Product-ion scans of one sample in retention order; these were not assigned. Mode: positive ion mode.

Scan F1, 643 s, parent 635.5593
- 50-100%: 635.556
- 0-15%: 204.988, 269.098, 351.052, 363.347, 499.283, 507.358, 507.990, 521.380, 567.169, 567.469, 568.244, 570.390, 615.470, 615.560, 631.399, 632.518, 632.574, 633.165, 633.776

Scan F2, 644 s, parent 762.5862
- 50-100%: 164.008, 762.588
- 15-50%: 120.965, 184.075, 538.342, 599.497, 621.478, 650.461, 651.466
- 0-15%: 262.155, 263.238, 372.256, 382.229, 426.213, 492.347, 494.305, 494.357, 575.506, 600.502, 606.478, 607.474, 622.481, 623.487, 639.492, 690.633, 719.469, 720.463, 760.567

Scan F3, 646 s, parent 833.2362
- 50-100%: 167.057, 239.096, 281.046, 341.016, 355.069, 831.603
- 15-50%: 147.064, 151.040, 190.126, 221.088, 225.043, 236.025, 266.995, 282.051, 283.053, 299.072, 300.062, 343.007, 356.074, 357.064, 358.067, 415.035, 416.043, 421.038, 439.235, 475.062, 706.477, 764.480

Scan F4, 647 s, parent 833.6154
- 50-100%: 355.069
- 15-50%: 117.965, 138.052, 164.119, 221.085, 222.087, 236.024, 239.099, 267.078, 281.054, 285.005, 285.094, 286.007, 286.100, 299.062, 341.012, 357.062, 359.034, 373.082, 391.343, 429.089, 503.110, 831.607
- 0-15%: 226.038, 301.108, 505.098, 603.542, 667.280

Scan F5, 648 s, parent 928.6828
- 50-100%: 928.688
- 15-50%: 281.053, 868.662, 926.654
- 0-15%: 311.243, 317.124, 356.064, 363.179, 371.110, 372.100, 380.178, 403.194, 429.091, 477.326, 575.069, 615.479, 662.386, 671.283, 720.467, 725.037, 814.554, 843.568, 857.499, 858.533, 860.708, 867.641, 868.617, 926.305

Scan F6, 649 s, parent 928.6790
- 50-100%: 928.684
- 0-15%: 164.022, 188.151, 226.040, 271.147, 305.091, 362.149, 363.165, 380.173, 400.247, 445.136, 552.260, 575.514, 620.021, 642.419, 685.609, 733.003, 756.532, 795.359, 800.398, 817.557, 820.498, 846.590, 867.397, 883.019, 924.349, 924.670, 926.656

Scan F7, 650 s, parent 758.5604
- 50-100%: 184.074
- 15-50%: 164.008, 185.077, 599.510, 719.453
- 0-15%: 96.079, 120.964, 175.112, 177.098, 186.079, 269.162, 292.155, 330.252, 334.191, 362.203, 380.209, 469.304, 538.332, 591.505, 600.536, 603.485, 621.509, 690.356, 690.514, 691.634, 727.946, 735.039, 754.996

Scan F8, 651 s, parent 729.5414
- 50-100%: 729.541
- 0-15%: 197.080, 206.107, 233.082, 255.937, 267.163, 334.206, 355.219, 427.076, 439.216, 449.307, 450.299, 505.356, 537.400, 561.312, 590.501, 617.952, 620.443, 643.506, 657.557, 685.363, 685.451, 686.447, 687.187, 691.445, 706.811, 727.450, 727.494

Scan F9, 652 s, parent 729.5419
- 50-100%: 729.540
- 0-15%: 200.084, 215.897, 265.080, 266.068, 281.256, 295.117, 320.244, 338.201, 339.152, 378.400, 402.239, 413.329, 447.277, 449.292, 450.323, 533.167, 599.018, 619.468, 661.035, 685.424, 686.351, 686.428, 687.448, 706.146, 711.511, 727.470, 727.521

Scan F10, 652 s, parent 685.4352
- 50-100%: 685.429
- 15-50%: 115.969, 207.032, 325.298, 342.019, 389.270, 603.324, 617.470
- 0-15%: 247.025, 267.167, 285.014, 350.280, 351.015, 355.070, 359.027, 473.255, 502.272, 503.330, 550.375, 554.383, 558.968, 587.466, 592.289, 605.360, 618.347, 618.441, 630.544, 682.688

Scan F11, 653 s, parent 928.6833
- 50-100%: 928.689
- 15-50%: 192.017, 316.152, 323.045, 323.113, 362.159, 600.497, 607.442, 868.654, 925.705
- 0-15%: 226.048, 261.206, 272.149, 318.180, 353.143, 360.138, 428.889, 496.321, 535.468, 755.551, 757.536, 844.048, 863.774, 864.631, 889.070, 925.099, 926.326, 926.680

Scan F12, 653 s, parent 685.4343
- 50-100%: 685.442
- 15-50%: 225.052, 267.006, 431.084, 489.058, 637.267
- 0-15%: 207.038, 233.065, 241.190, 264.946, 319.001, 340.177, 341.013, 355.060, 356.073, 363.021, 413.362, 429.343, 453.967, 505.442, 581.244, 615.493, 615.943, 645.012, 656.544, 682.550, 683.284, 683.549

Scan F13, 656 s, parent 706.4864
- 50-100%: 706.483
- 15-50%: 663.451
- 0-15%: 101.060, 159.999, 175.141, 233.169, 298.944, 301.794, 313.204, 349.094, 356.078, 365.285, 390.158, 409.176, 427.312, 454.047, 472.541, 486.992, 554.942, 559.379, 564.506, 587.503, 591.211, 663.971, 664.457, 671.464, 693.041, 704.980

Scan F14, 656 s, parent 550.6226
- 50-100%: 283.282, 299.345, 407.311, 479.313, 513.325, 547.418, 548.305, 548.518
- 15-50%: 215.028, 285.076, 330.262, 412.201, 510.485, 547.314

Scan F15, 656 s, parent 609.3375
- 50-100%: 609.344
- 15-50%: 144.972, 217.163, 327.225
- 0-15%: 226.951, 477.253, 500.948, 539.291, 561.956, 605.466, 607.276, 607.446

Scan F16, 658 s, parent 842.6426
- 50-100%: 236.021, 657.366, 706.140, 769.859, 822.547, 840.628
- 15-50%: 161.134, 220.912, 243.079, 269.927, 275.064, 304.960, 376.245, 409.016, 421.065, 467.095, 488.169, 550.946, 605.534, 685.003, 701.668, 705.011, 730.524, 784.491, 785.414, 823.259, 839.615, 840.318

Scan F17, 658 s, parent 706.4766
- 50-100%: 706.484
- 15-50%: 562.502
- 0-15%: 149.048, 204.990, 245.227, 283.206, 286.006, 297.093, 356.074, 357.062, 377.027, 380.200, 380.244, 381.258, 409.770, 445.314, 450.250, 516.366, 564.411, 578.016, 582.899, 641.167, 643.047, 665.055, 675.303, 680.471, 702.726, 703.510

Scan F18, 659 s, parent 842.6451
- 50-100%: 842.648
- 15-50%: 840.630
- 0-15%: 140.065, 149.133, 152.993, 174.954, 225.071, 236.027, 313.184, 331.186, 363.273, 389.198, 405.250, 421.973, 501.375, 503.409, 571.970, 616.383, 618.392, 623.007, 685.148, 728.511, 729.520, 730.508, 731.531, 734.516, 822.901, 840.518

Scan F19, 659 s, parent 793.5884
- 50-100%: 793.588
- 15-50%: 513.349
- 0-15%: 134.103, 140.062, 146.982, 195.096, 241.239, 309.200, 370.955, 390.971, 491.369, 509.375, 597.472, 600.481, 611.485, 623.461, 659.546, 662.051, 664.936, 702.504, 710.479, 723.261, 727.526, 728.542, 754.975, 755.465, 789.584, 791.069

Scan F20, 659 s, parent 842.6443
- 50-100%: 842.643
- 0-15%: 138.052, 184.999, 197.113, 201.001, 236.029, 266.142, 358.214, 377.329, 435.319, 442.254, 471.159, 477.243, 477.319, 506.279, 507.280, 595.494, 600.423, 602.404, 643.484, 706.820, 730.451, 730.520, 785.490, 791.196, 822.550, 840.095, 840.623

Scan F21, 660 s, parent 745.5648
- 50-100%: 745.558
- 15-50%: 633.430
- 0-15%: 184.077, 241.067, 304.301, 333.200, 347.180, 389.285, 409.181, 435.297, 439.226, 463.328, 482.354, 492.224, 521.328, 547.287, 552.154, 589.566, 600.519, 605.029, 612.982, 632.974, 634.449, 635.431, 679.453, 742.522, 743.514, 744.002

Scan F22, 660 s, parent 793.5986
- 50-100%: 793.591
- 15-50%: 195.101
- 0-15%: 119.082, 121.102, 129.089, 155.114, 196.102, 245.231, 277.051, 333.150, 347.146, 355.077, 408.950, 429.204, 491.364, 494.393, 513.312, 513.353, 514.361, 524.046, 565.316, 599.502, 621.512, 707.424, 729.572, 761.542, 789.629, 791.350

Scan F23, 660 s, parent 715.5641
- 50-100%: 435.324, 715.561
- 15-50%: 433.308, 434.302, 436.327
- 0-15%: 184.074, 217.073, 226.037, 272.168, 293.903, 311.297, 396.345, 420.326, 437.326, 454.324, 461.198, 461.222, 523.459, 574.485, 575.507, 588.980, 653.966, 687.491, 710.349, 712.653, 712.956, 713.557, 713.655

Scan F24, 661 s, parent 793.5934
- 50-100%: 793.599
- 15-50%: 195.102, 513.349, 514.352
- 0-15%: 173.184, 194.064, 207.007, 220.035, 239.097, 241.051, 315.167, 426.281, 437.773, 491.373, 569.265, 575.491, 576.508, 605.006, 621.466, 634.442, 655.479, 726.976, 736.511, 751.141, 760.540, 789.491, 791.156, 791.527

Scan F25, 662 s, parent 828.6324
- 50-100%: 828.634
- 15-50%: 207.136, 391.282
- 0-15%: 111.113, 124.072, 138.047, 151.078, 151.110, 166.092, 183.100, 188.947, 194.123, 219.136, 222.154, 239.051, 254.146, 378.277, 379.321, 392.282, 518.147, 575.432, 576.441, 593.453, 658.982, 760.529, 762.844, 785.025, 825.747

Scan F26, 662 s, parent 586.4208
- 50-100%: 586.421
- 0-15%: 155.068, 222.095, 304.268, 348.942, 405.099, 445.261, 497.107, 517.325, 530.130, 533.607, 538.871, 565.058, 567.473, 583.288, 583.450, 584.325, 584.482

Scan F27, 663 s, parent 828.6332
- 50-100%: 391.282, 828.631
- 15-50%: 135.118, 236.032, 392.281, 706.492
- 0-15%: 120.968, 151.097, 179.105, 195.133, 222.174, 239.078, 248.169, 268.155, 278.138, 306.191, 321.203, 349.240, 463.298, 530.286, 555.006, 575.431, 599.503, 611.486, 633.446, 707.570, 716.491, 739.424

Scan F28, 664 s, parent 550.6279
- 50-100%: 550.629
- 0-15%: 117.959, 226.957, 237.138, 250.130, 255.017, 337.280, 367.139, 382.940, 407.242, 414.083, 486.998, 503.210, 503.426, 510.002, 512.449, 531.270, 547.276, 547.539, 548.511

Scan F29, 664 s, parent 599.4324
- 50-100%: 599.438
- 0-15%: 108.005, 314.282, 379.029, 439.436, 511.333, 529.303, 531.182, 535.037, 557.009, 578.507, 596.497, 596.553, 596.591, 597.306, 597.410, 597.497

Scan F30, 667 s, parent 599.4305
- 50-100%: 599.432
- 15-50%: 597.306, 597.409
- 0-15%: 110.102, 323.291, 376.301, 413.262, 513.067, 520.976, 561.002, 585.472, 596.427, 597.255, 597.526

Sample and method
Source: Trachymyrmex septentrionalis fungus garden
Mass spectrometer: maXis
Study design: Fungus gardens of the ant Trachymyrmex septentrionalis were extracted and profiled by LC-MS/MS for metabolomics. Samples are numbered fungus garden extracts with no explicit treatment groups, alongside methanol blanks and standard mixes.
Material: fungus garden
Method: C18 UHPLC, maXis Q-TOF ESI
Extract: DCM:MeOH 2:1
Study: 20180213 NSF FGA metadata MassIVE
